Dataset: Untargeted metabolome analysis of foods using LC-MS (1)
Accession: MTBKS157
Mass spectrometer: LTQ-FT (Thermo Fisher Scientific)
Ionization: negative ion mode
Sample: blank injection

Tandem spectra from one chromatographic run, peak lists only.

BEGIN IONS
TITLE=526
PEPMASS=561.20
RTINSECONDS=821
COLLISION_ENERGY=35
408.97 133
468.95 202
473.95 80
480.86 448
497.21 115
515.02 999
516.07 363
516.87 446
537.69 283
538.30 101
542.62 469
543.70 599
552.41 90
561.30 92
END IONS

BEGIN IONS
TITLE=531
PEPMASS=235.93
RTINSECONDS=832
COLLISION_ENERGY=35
145.90 999
147.94 127
152.61 22
191.83 996
221.00 580
END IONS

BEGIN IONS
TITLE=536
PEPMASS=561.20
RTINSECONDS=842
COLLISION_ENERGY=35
493.82 228
497.57 103
499.70 208
506.67 221
513.56 578
514.99 831
517.04 167
517.66 527
525.34 167
525.96 144
528.89 401
533.33 193
538.84 999
542.09 514
542.91 815
543.77 121
554.13 121
END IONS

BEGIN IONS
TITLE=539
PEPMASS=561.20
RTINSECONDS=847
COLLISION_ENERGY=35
286.20 912
303.05 371
470.85 389
471.87 374
474.02 253
489.48 389
498.67 232
514.82 752
516.62 983
524.55 259
538.22 521
542.90 999
552.27 914
END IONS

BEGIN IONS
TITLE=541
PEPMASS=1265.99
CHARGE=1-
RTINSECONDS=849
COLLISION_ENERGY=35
1105.89 999
1247.32 357
END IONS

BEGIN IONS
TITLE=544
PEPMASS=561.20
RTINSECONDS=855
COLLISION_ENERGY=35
457.07 208
499.99 38
508.82 394
514.99 201
516.47 800
522.01 643
524.90 173
531.72 896
533.34 128
538.81 999
542.79 644
543.77 434
551.84 120
END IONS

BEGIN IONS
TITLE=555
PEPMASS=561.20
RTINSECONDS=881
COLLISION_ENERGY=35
325.91 88
433.39 279
459.90 80
470.73 352
484.81 108
493.11 83
499.53 201
514.83 445
516.04 387
516.78 184
517.98 139
533.21 350
537.90 110
542.88 999
543.82 142
550.94 427
552.85 236
561.03 230
END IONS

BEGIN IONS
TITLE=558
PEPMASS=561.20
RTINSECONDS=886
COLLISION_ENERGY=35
416.10 194
417.96 356
445.28 217
462.77 55
465.10 45
486.54 219
487.71 69
498.83 221
500.08 122
504.80 192
514.61 722
515.63 422
517.92 103
525.93 101
533.39 414
542.82 999
543.93 115
551.31 88
552.34 313
END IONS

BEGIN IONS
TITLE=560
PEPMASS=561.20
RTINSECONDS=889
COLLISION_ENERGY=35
473.15 136
486.83 226
497.00 106
506.10 336
515.16 999
515.96 112
521.89 211
531.45 103
532.82 165
537.73 266
542.74 197
543.59 753
546.07 135
547.66 164
552.48 640
END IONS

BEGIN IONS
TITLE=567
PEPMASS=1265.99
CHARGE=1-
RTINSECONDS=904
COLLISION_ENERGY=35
757.96 170
1006.15 115
1105.93 999
1248.25 91
END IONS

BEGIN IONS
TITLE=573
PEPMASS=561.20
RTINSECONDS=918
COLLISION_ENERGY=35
288.79 65
465.15 108
483.46 305
486.95 120
493.05 159
499.69 84
503.90 39
504.81 148
512.90 93
514.81 111
515.77 252
516.91 43
517.92 69
519.67 59
523.87 164
529.01 81
538.26 51
542.87 842
543.58 151
544.36 230
552.45 999
END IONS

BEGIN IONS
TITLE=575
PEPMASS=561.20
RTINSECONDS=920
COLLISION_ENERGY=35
277.19 160
304.93 109
333.07 136
430.82 69
454.08 243
468.97 74
499.33 46
507.88 39
514.77 142
515.66 92
522.68 172
523.92 577
535.62 89
537.69 378
541.65 999
543.12 989
543.94 785
END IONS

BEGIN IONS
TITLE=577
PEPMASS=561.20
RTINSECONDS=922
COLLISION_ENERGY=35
304.94 221
469.89 220
486.82 100
492.85 245
513.64 686
514.70 604
519.16 318
529.65 221
532.83 269
537.35 999
542.79 220
543.79 260
END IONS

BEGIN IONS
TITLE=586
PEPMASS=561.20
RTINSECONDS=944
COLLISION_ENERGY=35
304.73 156
490.63 209
492.86 114
496.86 908
498.01 232
499.00 120
504.73 288
514.71 166
515.88 560
516.52 342
517.96 246
527.78 439
532.25 999
532.86 162
541.34 257
543.18 227
552.74 257
END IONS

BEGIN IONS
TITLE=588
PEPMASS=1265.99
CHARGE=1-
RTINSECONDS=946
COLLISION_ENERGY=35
924.26 120
1105.62 80
1106.22 999
END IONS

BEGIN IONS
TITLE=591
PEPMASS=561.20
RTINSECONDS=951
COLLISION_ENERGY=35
415.85 145
487.07 784
493.17 176
499.35 137
514.99 579
516.43 90
517.36 202
520.08 298
524.85 602
534.58 772
537.69 280
539.59 211
542.88 999
543.91 161
551.70 996
552.66 446
END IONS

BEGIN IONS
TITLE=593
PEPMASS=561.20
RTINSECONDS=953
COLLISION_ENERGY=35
337.50 296
472.06 165
472.84 250
486.75 88
499.76 42
513.87 40
514.60 150
515.71 386
534.09 115
537.82 82
542.61 376
543.38 257
552.41 999
END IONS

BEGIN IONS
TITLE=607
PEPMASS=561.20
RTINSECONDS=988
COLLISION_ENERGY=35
415.01 208
472.09 75
473.08 323
486.85 260
488.10 125
493.72 234
509.00 57
514.88 476
516.76 125
518.11 62
524.99 35
538.16 759
539.57 397
543.07 999
551.81 304
END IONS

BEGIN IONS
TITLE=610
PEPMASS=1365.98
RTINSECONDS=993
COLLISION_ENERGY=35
1205.79 999
END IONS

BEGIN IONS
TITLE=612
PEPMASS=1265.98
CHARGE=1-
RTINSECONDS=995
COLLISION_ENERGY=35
824.34 42
906.02 129
1105.98 999
1259.97 307
1266.04 33
END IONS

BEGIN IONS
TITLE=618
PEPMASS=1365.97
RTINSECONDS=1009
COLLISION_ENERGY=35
1347.78 339
1349.99 999
END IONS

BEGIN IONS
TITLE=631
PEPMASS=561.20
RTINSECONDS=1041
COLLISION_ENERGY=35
449.00 36
469.09 332
470.50 76
475.86 56
479.29 256
480.66 54
488.09 151
492.78 65
493.86 123
505.12 123
512.95 130
515.03 420
515.72 54
516.87 533
525.50 106
530.07 73
537.78 474
538.45 509
542.86 452
543.70 28
551.97 999
552.87 106
END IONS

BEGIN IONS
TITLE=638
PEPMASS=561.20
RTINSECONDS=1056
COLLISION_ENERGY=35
370.19 131
424.92 86
470.84 685
471.47 65
473.54 445
493.43 104
514.06 65
514.77 788
516.42 648
517.12 303
532.59 354
534.32 243
538.71 748
542.68 999
543.47 132
END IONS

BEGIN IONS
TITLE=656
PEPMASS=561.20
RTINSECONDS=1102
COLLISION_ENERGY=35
385.06 156
414.56 104
435.77 62
464.72 39
468.83 39
470.86 295
486.79 39
514.35 100
515.05 71
516.37 101
517.00 487
535.38 134
537.80 116
538.43 43
539.88 619
542.81 999
543.95 501
553.74 422
561.14 196
END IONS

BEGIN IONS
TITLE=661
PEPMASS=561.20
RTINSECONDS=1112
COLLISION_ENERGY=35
458.99 82
470.44 67
498.65 257
501.39 169
515.03 496
515.98 496
516.96 316
537.88 985
543.81 197
551.31 573
552.69 999
END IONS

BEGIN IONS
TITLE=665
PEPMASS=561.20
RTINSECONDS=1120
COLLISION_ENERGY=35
443.76 169
470.41 433
471.76 211
486.82 607
503.94 262
507.46 215
514.97 522
517.78 122
529.21 190
538.94 131
542.96 999
553.12 190
END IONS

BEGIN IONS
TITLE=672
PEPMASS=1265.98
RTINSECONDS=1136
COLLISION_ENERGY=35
1005.99 157
1086.23 85
1106.01 999
END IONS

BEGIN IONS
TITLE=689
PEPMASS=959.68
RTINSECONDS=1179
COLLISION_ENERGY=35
934.49 999
941.85 626
950.58 259
END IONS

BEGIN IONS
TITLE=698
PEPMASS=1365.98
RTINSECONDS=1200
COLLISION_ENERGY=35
1105.89 999
END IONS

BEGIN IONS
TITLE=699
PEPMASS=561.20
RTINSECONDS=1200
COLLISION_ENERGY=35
432.13 56
443.95 94
464.51 67
477.91 225
481.81 86
494.81 333
496.95 126
514.79 443
516.12 178
517.39 948
538.40 716
543.11 401
545.88 94
546.81 501
551.80 999
552.80 245
END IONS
